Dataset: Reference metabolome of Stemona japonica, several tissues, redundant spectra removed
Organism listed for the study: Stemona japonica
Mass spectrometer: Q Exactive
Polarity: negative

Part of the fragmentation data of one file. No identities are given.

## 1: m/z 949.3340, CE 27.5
113.025 2
191.056 4
227.035 30
255.030 40
256.037 4
284.033 46
285.040 14
447.093 100
448.096 3

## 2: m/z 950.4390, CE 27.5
113.024 3
139.040 5
302.176 8
358.202 10
390.229 2
416.208 3
434.218 100

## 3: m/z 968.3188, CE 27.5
113.025 4
120.999 4
136.017 25
144.046 21
146.061 66
151.040 11
162.056 23
170.061 4
172.040 35
186.057 6
190.051 81
214.050 5
232.061 16
246.076 4
271.834 3
274.072 33
334.093 72
357.132 3
496.146 38
692.234 100
854.287 12

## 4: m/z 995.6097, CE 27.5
78.959 13
140.012 2
152.996 2
214.049 3
279.233 100
476.278 69
